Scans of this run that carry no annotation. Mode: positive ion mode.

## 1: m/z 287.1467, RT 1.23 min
strong (>30%): 113.059 157.084
medium (5-30%): 114.064 114.875 135.038 155.067 157.170 183.120 200.023 210.991 221.115 236.173 240.051 255.051 271.018
weak (<5%): 133.030

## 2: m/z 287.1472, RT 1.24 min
strong (>30%): 113.059
medium (5-30%): 95.049 116.069 157.083 168.981 186.991 200.020 205.102 211.098 215.118 222.004 225.152 241.045 241.138 242.039 251.726 261.072 267.082 268.121 268.271 269.103 285.130
weak (<5%): 115.987

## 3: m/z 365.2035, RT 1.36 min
strong (>30%): 188.071 205.098
medium (5-30%): 109.101 143.104 144.083 146.057 157.075 167.072 168.081 180.874 181.080 183.100 189.077 205.174 206.097 207.098 208.079 211.008 224.045 233.083 235.088 251.092 263.087 303.090 329.177 347.146 350.127 363.238

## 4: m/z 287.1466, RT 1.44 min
strong (>30%): 113.060 277.093
medium (5-30%): 127.073 143.085 155.100 217.077 222.070 233.061 243.050 244.085 251.173 271.086 272.028 277.190

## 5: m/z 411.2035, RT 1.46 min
strong (>30%): 183.101
medium (5-30%): 143.114 158.045 179.081 181.064 184.099 195.066 211.170 225.110 241.066 244.053 249.142 250.069 251.007 251.093 252.000 252.108 253.011 253.105 253.143 257.078 258.078 279.033 297.158 297.230 369.144 377.107 409.251

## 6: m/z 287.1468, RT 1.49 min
strong (>30%): 113.060 114.059 203.085
medium (5-30%): 101.023 184.112 190.080 211.103 212.071 227.056 228.155 234.114 253.181 263.086

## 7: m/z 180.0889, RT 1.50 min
strong (>30%): 93.033 93.069 99.929 123.049 124.049 135.019 139.073 163.025 167.070 180.089

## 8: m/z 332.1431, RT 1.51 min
strong (>30%): 149.056 150.062
medium (5-30%): 130.087 184.104 199.061 209.117 215.097 225.029 247.046 280.018 296.136 316.020 316.049 319.147 330.134 330.235

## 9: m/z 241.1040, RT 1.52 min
strong (>30%): 241.105
medium (5-30%): 135.079 139.113 156.073 163.112 171.136 181.050 183.141 194.080 205.162 205.196 215.066 217.003 218.040 218.935 219.168 223.095 223.124

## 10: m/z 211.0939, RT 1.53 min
strong (>30%): 149.058 195.125 211.092
medium (5-30%): 93.069 105.033 123.115 125.096 129.018 144.013 150.067 171.045 193.074 193.121 195.101

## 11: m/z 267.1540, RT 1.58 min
strong (>30%): 101.063 153.127 188.106 204.905 225.107 248.168 263.016 267.153
medium (5-30%): 107.071 127.075 195.105 201.021 209.120 222.132 251.081 251.163

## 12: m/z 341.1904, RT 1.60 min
strong (>30%): 181.085 183.097
medium (5-30%): 153.080 163.075 165.079 174.017 180.060 182.084 183.128 184.099 185.076 187.048 195.077 196.956 199.064 207.135 210.115 233.073 246.064 260.956 274.059 277.117 315.087 324.076 328.042 333.144 338.879 339.070

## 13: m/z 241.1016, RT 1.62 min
strong (>30%): 89.060 121.099 139.073 163.069 178.059 181.085 183.098 194.080 195.125 208.113 217.041 223.095 223.124 225.111 233.070
medium (5-30%): 164.080

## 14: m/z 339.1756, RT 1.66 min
strong (>30%): 181.082
medium (5-30%): 155.072 157.085 177.045 179.069 180.071 181.131 181.925 182.090 183.079 183.104 184.102 185.046 185.076 187.116 199.098 223.089 227.086 238.061 238.086 244.116 244.988 255.102 319.201 321.086 322.991 337.105 337.136

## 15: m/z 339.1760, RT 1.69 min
strong (>30%): 181.084
medium (5-30%): 107.008 109.061 120.089 121.038 143.109 167.040 173.088 181.048 182.077 183.102 184.107 205.131 224.104 227.116 238.221 266.122 271.083 275.991 281.109 308.116 311.052 317.169 321.114 323.094 331.047 337.099 339.176

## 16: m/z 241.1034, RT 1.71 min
strong (>30%): 97.101 223.092 241.103
medium (5-30%): 95.047 98.976 101.059 107.082 127.111 137.056 153.055 163.110 180.109 181.026 181.059 183.095 188.987 189.129 200.127 200.996 203.006 225.072 233.067

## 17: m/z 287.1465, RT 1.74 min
strong (>30%): 113.061
medium (5-30%): 110.068 114.067 175.093 181.048 182.016 183.087 185.065 203.062 210.150 213.099 224.083 242.008 249.000 251.988 271.096 282.122 285.120

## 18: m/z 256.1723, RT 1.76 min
strong (>30%): 239.147
medium (5-30%): 89.058 105.031 121.060 133.087 134.086 163.076 179.001 179.110 184.069 195.035 207.097 221.141 223.136 239.088 240.147

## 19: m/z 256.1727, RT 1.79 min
strong (>30%): 163.074 239.147
medium (5-30%): 107.067 123.078 133.089 142.999 151.095 153.127 173.135 174.032 177.109 179.073 199.095 215.080 221.118 223.083 225.125 231.053 238.132 239.015 239.105 240.094 240.149 241.153

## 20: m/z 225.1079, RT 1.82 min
strong (>30%): 99.041 102.944 127.118 133.101 136.086 157.085 159.966 161.099 173.135 183.093 184.968 185.065 192.057 203.062 207.104 208.142 209.117
medium (5-30%): 197.074 209.161

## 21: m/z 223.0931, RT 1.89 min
strong (>30%): 223.094
medium (5-30%): 125.092 129.104 155.991 157.080 188.128 205.019 207.037
weak (<5%): 165.053 207.135 215.109

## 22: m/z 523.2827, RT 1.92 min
strong (>30%): 97.063 100.050 154.814 180.071 183.101 211.057 224.101 226.115 226.156 227.092 239.067 240.174 244.175 266.138 269.132 283.158 286.089 304.085 306.123 319.119 323.099 352.104 357.111 358.101 412.715 435.724 441.157 517.493

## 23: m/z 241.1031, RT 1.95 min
strong (>30%): 169.058 211.074 241.107
medium (5-30%): 106.035 127.048 149.095 166.086 176.799 177.085 187.108 205.085 223.099 223.130 223.210 237.926

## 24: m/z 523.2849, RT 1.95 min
strong (>30%): 226.155 523.289
medium (5-30%): 115.034 129.102 130.112 146.965 163.071 191.073 209.126 223.130 226.117 234.995 249.103 264.973 291.089 297.203 305.148 327.144 341.232 375.136 408.232 409.235 426.241 435.129 502.123 503.217 506.233 515.225

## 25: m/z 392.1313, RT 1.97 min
strong (>30%): 223.093 303.090
medium (5-30%): 151.040 160.089 166.060 173.062 178.977 183.103 185.114 191.080 192.068 193.087 195.098 198.068 207.066 213.090 224.104 230.097 233.067 234.047 248.052 265.151 281.079 285.065 304.060 372.157 374.108 390.205

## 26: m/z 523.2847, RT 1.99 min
strong (>30%): 129.101 226.155 227.157 523.287
medium (5-30%): 169.092 186.091 197.092 229.086 240.118 244.159 267.094 267.117 275.015 286.093 303.099 306.106 319.109 321.129 338.260 348.121 388.123 390.173 391.220 435.130 466.220 467.253 470.210 508.001

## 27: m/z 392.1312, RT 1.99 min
strong (>30%): 107.049 223.095 264.115 266.109 279.073 303.090 304.086
medium (5-30%): 109.028 110.070 117.090 129.099 166.058 166.122 171.087 181.104 188.076 195.113 217.100 233.082 243.055 250.079 261.139 288.158 316.138 329.165 340.123 345.055 390.252

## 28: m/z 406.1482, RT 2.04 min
strong (>30%): 104.071 151.038 303.086
medium (5-30%): 109.121 123.044 153.045 163.042 173.067 192.071 193.051 203.031 205.076 211.095 216.036 217.015 223.092 237.064 248.090 260.095 267.068 285.078 302.760 304.086 305.092 355.123 391.197 399.899 406.149

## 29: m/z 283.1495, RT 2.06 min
strong (>30%): 139.040 283.150
medium (5-30%): 107.049 158.093 163.066 165.092 177.104 177.173 205.082 210.115 210.144 223.092 234.117 236.078 236.114 240.066 247.132 247.999 249.142 251.205 261.069 264.164 265.091 265.150 267.130 276.117

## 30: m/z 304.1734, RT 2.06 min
strong (>30%): 113.061
medium (5-30%): 139.029 149.095 160.117 173.093 177.117 182.051 188.112 192.104 197.080 199.185 204.011 207.063 207.132 220.095 225.155 227.176 236.020 241.157 245.028 257.075 267.055 267.108 268.170 285.107 287.047 289.119 302.119

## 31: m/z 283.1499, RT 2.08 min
strong (>30%): 283.151
medium (5-30%): 111.081 132.106 135.079 137.098 149.056 151.077 158.995 162.013 165.061 171.100 177.045 183.117 185.092 205.193 226.058 234.989 236.090 247.130 248.080 259.061 264.040 264.267 265.028 265.135 266.116 267.114 267.189

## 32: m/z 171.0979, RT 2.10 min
strong (>30%): 171.100
medium (5-30%): 94.065 126.060 137.063 142.056 142.992 143.089 143.108 152.039 153.090 153.151 154.091 155.109 156.110 165.089
weak (<5%): 109.096 136.837

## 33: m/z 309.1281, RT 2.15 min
strong (>30%): 309.130
medium (5-30%): 99.041 109.099 123.042 157.085 181.056 197.111 198.118 227.120 251.148 265.249 273.163 283.100 307.073 307.212
weak (<5%): 84.080 87.081 177.162 183.018 185.136 197.071 219.018 235.042 243.140 256.938 257.107 258.069 268.095

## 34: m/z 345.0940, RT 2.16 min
strong (>30%): 185.080
medium (5-30%): 115.069 123.044 137.062 144.063 151.035 153.056 161.056 165.013 165.056 176.093 180.075 186.115 193.049 194.055 195.033 195.103 201.089 212.083 217.077 223.059 242.076 258.091 269.152 286.107 307.945 309.110 329.166

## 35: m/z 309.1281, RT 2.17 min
strong (>30%): 309.131
medium (5-30%): 81.033 141.053 146.160 153.001 171.102 178.064 181.045 185.078 186.131 188.095 193.151 195.063 197.124 209.028 227.101 232.128 244.994 245.118 249.144 254.113 258.100 264.160 267.159 284.780 293.145
weak (<5%): 219.141 246.114

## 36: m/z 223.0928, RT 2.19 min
strong (>30%): 223.092
medium (5-30%): 99.043 126.067 135.079 151.088 159.966 163.109 169.120 180.057 181.120 182.998 183.063 185.081 188.970 197.046 205.087 207.138 211.053 212.050 214.079

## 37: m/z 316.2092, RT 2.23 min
strong (>30%): 316.211
medium (5-30%): 84.080 102.093 103.095 109.063 115.039 123.118 137.063 149.062 153.060 159.141 173.109 178.062 182.055 185.079 187.106 197.079 199.092 212.085 217.003 219.068 227.093 258.981 263.093 268.062 281.100 299.113 299.135

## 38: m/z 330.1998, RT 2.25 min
strong (>30%): 137.061 167.071 200.102 315.120 330.201
medium (5-30%): 97.030 98.122 111.054 113.059 127.109 134.061 149.059 149.090 159.116 161.089 165.061 169.092 174.990 197.127 201.129 227.125 260.043 265.028 277.074 294.169 295.071 303.113 312.107

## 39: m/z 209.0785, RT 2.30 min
strong (>30%): 105.037 107.053 169.120 193.143 209.077
medium (5-30%): 99.087 109.063 111.052 117.088 123.066 129.092 131.050 133.027 146.114 149.056 150.062 165.122 166.063 175.135 178.096 179.006 179.030 179.053 181.088 191.073 193.123 194.057 195.063

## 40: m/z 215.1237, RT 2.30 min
strong (>30%): 215.124
medium (5-30%): 87.045 93.067 95.045 99.043 109.065 109.103 139.073 141.055 155.108 163.079 169.115 176.122 181.085 196.097 197.116 198.148 199.055 199.148 202.084
weak (<5%): 182.089 197.071 198.126

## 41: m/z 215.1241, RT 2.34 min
strong (>30%): 215.126
medium (5-30%): 95.092 180.114 199.130
weak (<5%): 84.944 105.068 136.928 139.066 141.088 151.108 155.072 155.114 172.075 178.998 179.110 180.141 189.055 199.098 203.094

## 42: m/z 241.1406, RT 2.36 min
strong (>30%): 241.139
medium (5-30%): 84.039 85.030 86.097 118.087 121.062 123.082 132.105 137.089 141.095 143.101 149.102 153.091 155.104 161.089 177.088 187.086 191.178 193.115 195.138 197.127 205.122 211.132 221.061 223.083 223.137 225.095 225.120

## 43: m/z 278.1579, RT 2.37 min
strong (>30%): 278.156
medium (5-30%): 113.061 145.102 158.990 168.109 178.072 190.108 194.074 207.097 209.126 217.144 218.146 221.011 225.139 230.145 231.092 233.073 234.147 241.141 243.099 243.142 249.097 259.064 259.122 260.153 261.912 267.133 271.027

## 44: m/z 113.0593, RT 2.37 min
strong (>30%): 95.088 113.063

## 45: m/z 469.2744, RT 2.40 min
strong (>30%): 97.028 181.037 225.111 241.140 251.125 279.126 283.151 432.222 465.884
medium (5-30%): 143.085 151.051 153.097 195.099 199.055 209.074 224.092 227.125 241.101 252.125 252.181 254.145 267.127 269.109 279.159 286.136 305.131 341.133 467.121

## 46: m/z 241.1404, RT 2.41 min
strong (>30%): 207.138 241.140
medium (5-30%): 96.083 97.099 99.041 123.080 138.061 139.038 140.045 140.968 144.097 155.103 163.074 181.082 196.108 197.128 198.149 217.077 223.098 223.132 223.154 224.173 225.083 225.113 225.137 225.182 230.073 239.030

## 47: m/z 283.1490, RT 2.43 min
strong (>30%): 283.152
medium (5-30%): 121.060 139.059 145.095 163.051 164.067 179.073 180.066 185.106 189.129 191.068 191.145 196.072 199.044 209.083 209.112 227.102 241.021 248.131 249.139 259.026 265.068 265.138 266.005 266.144 267.192 277.031 281.113

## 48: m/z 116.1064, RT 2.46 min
strong (>30%): 116.108
medium (5-30%): 99.077

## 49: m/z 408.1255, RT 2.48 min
strong (>30%): 124.049 178.070 250.070 254.044 260.152 278.159 392.208 408.125
medium (5-30%): 136.079 140.073 162.099 171.048 193.077 195.061 207.101 221.000 235.118 237.101 254.108 260.127 269.133 296.113 321.133 323.668 331.134 349.181 389.120 391.178

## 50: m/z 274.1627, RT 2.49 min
strong (>30%): 111.044 160.110 238.178 239.131 274.162
medium (5-30%): 89.060 96.050 112.074 138.108 139.071 140.050 142.027 142.051 153.095 159.096 160.061 173.085 202.090 205.119 210.147 223.038 223.133 225.068 230.061 233.080 239.095 241.142 256.118

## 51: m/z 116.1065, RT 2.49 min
strong (>30%): 116.107
medium (5-30%): 97.103 99.006

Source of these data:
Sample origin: Homo sapiens
Instrument: maXis
Run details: time: Week 3; method: reverse phase C18, positive ESI, Maxis Impact II; clinical group: healthy; material: skin swab, lower back
Data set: Lululemon clothes study
Tags: clothes, beauty
